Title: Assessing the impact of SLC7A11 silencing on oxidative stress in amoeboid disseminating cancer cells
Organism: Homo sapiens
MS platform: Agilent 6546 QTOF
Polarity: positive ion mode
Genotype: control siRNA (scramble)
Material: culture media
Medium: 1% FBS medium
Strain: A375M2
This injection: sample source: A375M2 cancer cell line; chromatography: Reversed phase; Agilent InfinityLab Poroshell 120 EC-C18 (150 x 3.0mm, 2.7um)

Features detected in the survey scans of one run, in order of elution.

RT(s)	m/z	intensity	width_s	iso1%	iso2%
328	128.016	1.4e4	18	-	-
328	288.201	9.4e3	15	-	-
328	148.022	8.5e3	22	-	-
329	147.014	1.2e4	22	-	-
329	525.085	1.2e4	15	-	-
329	451.978	8.1e3	20	-	-
329	105.051	7.8e3	38	-	-
329	503.913	7.4e3	21	-	-
329	118.031	6.8e3	16	-	-
330	147.051	1.8e4	41	-	-
330	363.153	1.8e4	42	-	-
330	487.946	1.3e4	25	23	-
330	205.048	1.1e4	18	-	-
330	118.040	9.3e3	23	-	-
330	244.015	8.5e3	21	-	-
330	663.907	7.9e3	25	-	-
330	167.059	6.8e3	36	-	-
331	641.929	1.4e4	22	18	-
331	471.076	1.1e4	24	-	-
332	108.080	2.2e4	40	-	-
332	251.054	1.2e4	20	-	-
332	254.061	9.7e3	9	-	-
332	358.043	7.3e3	38	-	-
332	184.085	7.2e3	26	-	-
332	230.059	7.0e3	15	-	-
332	717.014	7.0e3	15	-	-
333	290.004	1.2e4	22	-	-
333	108.052	1.1e4	37	-	-
333	290.011	9.0e3	21	-	-
334	159.042	1.0e4	18	-	-
334	147.029	9.8e3	18	-	-
339	302.890	9.2e3	53	-	-
339	169.105	8.1e3	21	-	-
341	374.914	9.0e3	97	-	-
345	237.083	1.0e4	24	-	-
345	604.789	6.5e3	33	-	-
347	124.057	8.7e3	8	-	-
348	117.930	9.2e3	27	-	-
348	121.051	6.9e3	38	-	-
349	328.098	2.2e4	27	19	-
349	428.827	2.0e4	49	-	-
349	116.940	2.0e4	56	-	-
349	203.051	9.1e3	21	-	-
350	102.925	2.0e4	49	-	-
350	214.926	1.3e4	8	-	-
350	180.929	1.3e4	51	21	24
351	246.933	1.5e4	69	-	-
351	239.965	6.4e3	31	-	-
352	198.939	2.5e4	41	17	20
352	278.905	6.5e3	40	-	-
354	298.868	1.1e4	33	-	-
356	588.823	9.0e3	54	-	-
359	252.864	6.6e3	58	-	-
361	223.067	2.9e4	13	13	-
361	414.995	1.8e4	12	15	-
361	214.927	1.2e4	6	-	-
361	239.033	7.6e3	13	-	-
363	102.054	1.3e4	14	-	-
364	922.003	1.1e4	71	-	-
364	204.089	6.6e3	8	-	-
365	428.923	2.2e4	13	12	8
365	423.006	2.2e4	8	18	-
365	444.889	1.6e4	14	14	-
365	390.965	1.5e4	11	-	-
365	230.980	1.2e4	12	-	-
365	139.002	1.1e4	11	-	-
365	124.990	1.1e4	12	-	-
365	598.968	8.5e3	8	-	-
365	126.936	8.1e3	35	-	-
365	431.058	7.7e3	8	-	-
366	126.061	2.4e4	50	14	-
366	236.996	1.9e4	10	10	-
366	111.007	1.5e4	9	-	-
366	102.036	1.3e4	39	-	-
366	582.905	1.1e4	11	-	-
366	215.024	9.6e3	10	-	-
366	434.940	8.0e3	12	-	-
366	126.969	7.6e3	9	-	-
366	450.906	6.6e3	14	-	-
366	444.987	6.3e3	8	-	-
367	209.100	4.8e4	13	21	-
367	176.970	4.0e4	43	-	-
367	604.888	7.9e3	12	-	-
367	412.958	6.9e3	9	-	-
373	138.969	7.1e3	12	-	-
374	260.195	1.5e4	21	17	-
374	332.943	1.4e4	14	-	-
374	370.889	7.6e3	12	-	-
375	354.924	7.4e3	13	-	-
377	129.101	2.1e4	47	-	-
377	110.974	1.7e4	21	-	-
377	156.980	1.1e4	16	-	-
377	286.022	9.7e3	15	-	-
377	215.101	6.6e3	61	-	-
380	519.922	7.0e3	18	-	-
382	396.895	1.2e4	71	-	-
382	327.981	7.3e3	18	31	-
383	330.033	9.3e3	31	-	-
384	343.958	3.2e4	18	10	-
384	299.089	2.3e4	14	-	-
384	115.074	9.8e3	32	-	-
384	381.906	8.1e3	16	-	-
384	440.859	6.7e3	31	-	-
384	104.106	6.7e3	26	-	-
384	412.154	6.3e3	11	-	-
385	152.031	2.7e4	13	-	-
385	167.996	2.2e4	15	-	-
385	297.038	1.9e4	8	13	-
385	140.001	1.8e4	14	-	-
385	473.000	1.5e4	11	21	-
385	214.001	1.1e4	15	-	-
385	418.877	1.0e4	55	-	-
385	705.957	9.1e3	29	35	-
385	494.982	8.9e3	10	-	-
385	198.023	8.1e3	16	-	-
386	428.132	2.0e4	10	20	-
386	174.013	2.0e4	10	-	-
386	254.112	1.9e4	43	-	-
386	475.052	1.7e4	11	23	13
386	208.066	1.7e4	45	-	-
386	242.915	1.3e4	58	-	-
386	426.079	1.3e4	8	34	-
386	365.940	1.1e4	16	-	-
386	497.034	8.2e3	15	-	-
387	439.111	2.6e4	13	29	-
387	121.991	1.4e4	16	-	-
387	461.092	1.2e4	13	26	-
387	423.133	9.8e3	14	34	-
387	124.036	8.7e3	29	-	-
387	277.090	6.3e3	8	-	-
388	430.183	1.6e4	12	32	-
388	210.104	1.3e4	15	-	-
388	330.200	1.0e4	27	-	-
388	414.205	7.3e3	10	39	-
389	182.044	1.6e4	40	-	-
389	311.079	9.1e3	25	-	-
389	494.026	6.5e3	25	-	-
390	286.174	1.9e4	14	21	-
390	430.017	7.7e3	24	-	-
390	277.095	6.1e3	24	-	-
391	661.994	1.4e4	32	-	-
391	514.028	1.1e4	26	29	-
393	154.083	1.4e4	31	-	-
393	487.034	1.0e4	29	-	-
393	472.043	7.8e3	28	-	-
394	249.053	1.3e4	30	-	-
394	250.102	7.6e3	24	-	-
394	470.068	6.9e3	22	-	-
394	727.939	6.3e3	29	-	-
395	277.078	4.3e4	27	17	-
395	523.979	1.1e4	32	-	-
395	312.076	6.4e3	24	-	-
396	249.083	1.4e4	24	-	-
396	529.995	1.2e4	28	-	-
396	176.065	9.8e3	29	-	-
396	352.014	6.8e3	30	-	-
396	332.022	6.2e3	33	-	-
397	367.992	1.3e4	17	-	-
397	567.223	7.9e3	21	-	-
397	689.990	6.2e3	27	-	-
398	499.086	8.9e3	11	-	-
398	609.182	7.7e3	19	49	-
399	441.163	2.8e4	19	23	-
399	276.094	2.4e4	26	-	-
399	470.055	1.3e4	26	36	-
399	216.053	1.3e4	16	-	-
399	317.089	1.1e4	27	-	-
399	136.038	9.1e3	30	-	-
399	432.235	8.7e3	12	-	-
399	408.036	7.1e3	29	-	-
399	477.104	6.5e3	21	-	-
400	508.013	3.5e4	27	17	-
400	566.221	2.8e4	23	-	-
400	587.199	2.6e4	18	29	-
400	492.046	2.1e4	24	-	-
400	210.104	1.6e4	7	-	-
400	683.975	1.3e4	28	-	-
400	150.076	1.2e4	4	-	-
400	779.126	1.1e4	20	28	-
400	763.160	1.0e4	18	34	-
400	151.047	7.6e3	28	-	-
400	150.054	7.1e3	7	-	-
400	112.050	6.8e3	5	-	-
400	795.093	6.6e3	19	46	-
401	581.184	4.4e4	14	24	7
401	143.080	4.1e4	30	-	-
401	301.141	2.1e4	14	22	-
401	603.165	1.5e4	19	30	-
401	253.078	1.5e4	9	-	-
401	757.147	1.3e4	19	42	-
401	668.010	1.0e4	23	-	-
401	785.143	9.5e3	11	30	-
401	463.144	7.9e3	12	-	-
401	801.108	7.5e3	19	33	-
401	425.185	7.0e3	15	43	33
401	112.038	6.4e3	21	-	-
402	231.096	4.0e4	7	11	-
402	128.070	2.9e4	33	11	-
402	241.153	2.2e4	6	-	-
402	108.044	1.0e4	13	-	-
402	213.085	9.0e3	16	-	-
402	540.158	8.9e3	6	-	-
402	266.079	8.8e3	31	-	-
402	285.164	7.1e3	17	-	-
403	229.153	4.8e4	6	15	-
403	581.119	2.4e4	4	-	-
403	123.067	2.3e4	5	-	-
403	107.072	1.4e4	5	-	-
403	174.122	1.4e4	7	-	-
403	105.044	1.3e4	5	-	-
403	137.046	1.1e4	4	-	-
403	122.059	8.2e3	6	-	-
403	139.086	7.8e3	24	-	-
403	157.096	7.3e3	7	-	-
403	445.005	7.1e3	8	-	-
405	679.187	4.6e4	4	23	-
405	291.067	1.5e4	7	-	-
405	600.150	1.2e4	6	-	-
405	167.080	1.1e4	27	-	-
405	181.059	6.6e3	6	-	-
405	717.130	6.2e3	8	-	-
406	472.110	2.1e4	8	25	-
406	1275.265	1.2e4	6	51	-
407	238.023	4.6e4	5	-	-
407	102.054	3.8e4	6	-	-
407	1237.818	3.4e4	4	229	-
407	134.048	2.6e4	5	-	-
407	246.046	2.2e4	5	-	-
407	309.077	2.1e4	6	-	-
407	473.094	2.0e4	5	-	-
407	278.569	2.0e4	7	35	-
407	248.061	1.9e4	6	-	-
407	165.024	1.9e4	12	-	-
407	384.091	1.9e4	6	19	13
407	142.031	1.8e4	5	-	-
407	616.159	1.7e4	5	63	-
407	1546.392	1.5e4	4	118	-
407	294.066	1.5e4	5	-	-
407	133.053	1.5e4	6	-	-
407	310.084	1.3e4	5	-	-
407	185.036	1.3e4	6	-	-
407	1236.316	1.2e4	5	-	-
407	233.057	1.2e4	6	-	-
407	145.053	1.2e4	6	-	-
407	489.119	1.2e4	5	-	-
407	270.056	1.1e4	5	-	-
407	556.130	1.0e4	5	-	-
407	140.015	9.3e3	5	-	-
407	260.078	9.2e3	6	-	-
407	1248.306	9.0e3	5	84	-
407	1325.297	8.9e3	4	96	-
407	342.056	8.6e3	5	-	-
407	212.007	7.3e3	5	-	-
407	109.051	7.2e3	9	-	-
407	360.077	6.6e3	5	-	-
407	109.075	6.3e3	5	-	-
408	427.089	3.0e4	6	16	15
408	1259.296	1.9e4	7	-	-
408	158.091	1.8e4	5	-	-
408	199.070	1.7e4	9	-	-
408	256.175	1.4e4	6	-	-
408	247.053	1.0e4	5	-	-
408	214.023	9.9e3	5	-	-
408	301.571	9.4e3	5	-	-
408	292.050	8.7e3	5	-	-
408	202.178	7.8e3	7	-	-
408	1256.292	6.7e3	4	85	-
408	131.992	6.6e3	5	-	-
408	284.141	6.5e3	6	-	-
408	184.047	6.1e3	4	-	-
409	781.214	4.5e4	5	31	16
409	197.127	2.7e4	5	-	-
409	795.125	2.6e4	8	25	20
409	258.143	2.1e4	5	-	-
409	175.117	1.1e4	5	-	-
409	1413.279	1.1e4	6	58	39
409	329.058	9.8e3	6	-	-
409	116.070	9.5e3	5	-	-
409	174.109	9.4e3	5	-	-
409	213.121	8.7e3	5	-	-
409	142.085	8.1e3	6	-	-
409	1261.296	8.0e3	5	-	-
410	833.071	3.4e4	5	23	18
410	817.104	2.7e4	5	28	-
410	239.101	2.3e4	7	15	-
410	640.142	1.6e4	8	-	-
410	803.195	9.3e3	3	-	-
410	1009.034	9.2e3	4	-	-
410	322.146	7.9e3	4	-	-
410	819.088	7.0e3	8	-	-
410	679.090	6.4e3	4	-	-
411	663.125	1.4e4	6	-	-
411	839.086	1.3e4	4	-	-
411	158.959	1.3e4	5	-	-
411	183.111	1.3e4	7	-	-
411	855.052	1.2e4	5	-	-
412	279.093	4.6e4	6	18	-
412	267.143	3.1e4	5	15	-
412	198.095	2.2e4	9	-	-
412	367.992	1.3e4	21	-	-
412	220.067	1.1e4	4	-	-
412	325.086	1.1e4	6	-	-
412	495.032	9.8e3	3	-	-
413	146.026	3.3e4	7	-	-
413	100.021	3.0e4	8	-	-
413	216.053	1.9e4	24	-	-
413	139.049	1.8e4	8	-	-
413	748.203	1.4e4	4	32	-
413	204.132	1.3e4	4	-	-
413	170.048	1.3e4	15	-	-
413	193.106	1.1e4	9	-	-
413	499.085	9.9e3	13	-	-
413	770.185	8.4e3	4	-	-
413	155.068	8.3e3	8	-	-
413	121.039	7.9e3	8	-	-
413	450.163	7.4e3	5	-	-
413	219.122	7.2e3	6	-	-
413	332.022	6.8e3	23	-	-
414	164.081	4.2e4	8	15	-
414	120.054	3.7e4	8	-	-
414	111.054	2.8e4	8	-	-
414	134.070	2.5e4	8	-	-
414	230.048	2.3e4	7	-	-
414	421.096	1.8e4	6	-	-
414	465.964	1.7e4	7	-	-
414	122.070	1.5e4	11	-	-
414	263.112	1.4e4	8	-	-
414	138.101	1.4e4	6	-	-
414	112.086	1.2e4	8	-	-
414	135.054	1.1e4	7	-	-
414	487.946	1.0e4	7	-	-
414	296.019	9.9e3	6	-	-
414	112.050	9.6e3	5	-	-
414	471.980	8.8e3	6	-	-
414	107.059	8.5e3	12	-	-
414	253.127	8.1e3	7	-	-
414	493.962	6.4e3	6	-	-
415	107.048	3.8e4	5	-	-
415	105.044	3.5e4	5	-	-
415	351.120	3.2e4	5	20	-
415	118.064	3.0e4	5	-	-
415	103.053	2.9e4	5	-	-
415	108.055	2.8e4	8	-	-
415	284.123	1.5e4	8	-	-
415	207.122	1.5e4	8	-	-
415	260.195	1.2e4	6	-	-
415	401.099	1.1e4	5	-	-
415	471.074	9.9e3	4	-	-
415	218.091	8.8e3	7	-	-
415	417.971	7.9e3	5	-	-
415	226.043	7.9e3	5	-	-
415	220.026	7.5e3	5	-	-
415	466.237	6.9e3	5	-	-
416	204.061	2.9e4	5	-	-
416	395.989	2.2e4	6	15	-
416	137.058	2.1e4	5	-	-
416	238.117	2.0e4	8	16	-
416	482.214	1.6e4	5	-	-
416	117.056	1.1e4	5	-	-
416	108.080	8.1e3	5	-	-
417	432.235	4.3e4	8	22	-
417	323.130	3.2e4	8	12	-
417	208.066	2.5e4	5	-	-
417	328.098	2.3e4	5	-	-
417	102.036	2.3e4	5	-	-
417	416.257	1.4e4	9	39	-
417	242.915	9.6e3	10	-	-
417	477.105	7.6e3	21	-	-
417	484.123	7.0e3	5	-	-
417	357.186	7.0e3	7	-	-
417	506.105	6.9e3	4	-	-
417	352.014	6.7e3	11	-	-
417	399.108	6.4e3	12	-	-
418	152.081	2.9e4	6	-	-
418	330.200	1.5e4	6	-	-
418	285.164	1.5e4	13	32	19
418	427.180	1.4e4	6	32	-
418	449.161	1.4e4	5	-	-
418	330.033	1.1e4	21	-	-
418	463.115	1.1e4	13	-	-
418	288.073	8.4e3	4	-	-
418	154.083	7.7e3	12	-	-
418	176.064	6.6e3	22	-	-
418	105.058	6.5e3	6	-	-
418	308.064	6.2e3	22	-	-
419	170.091	4.2e4	5	9	-
419	174.122	2.2e4	6	-	-
419	476.131	1.4e4	10	-	-
419	490.112	6.6e3	8	-	-
419	468.129	6.6e3	6	-	-
420	143.080	4.7e4	7	7	-
420	581.184	4.4e4	5	24	-
420	277.077	4.0e4	8	-	-
420	310.074	3.7e4	6	14	-
420	441.162	3.5e4	6	24	-
420	326.129	2.5e4	8	-	-
420	587.199	2.3e4	5	31	-
420	182.043	2.2e4	6	-	-
420	254.111	1.9e4	6	-	-
420	603.165	1.5e4	5	-	-
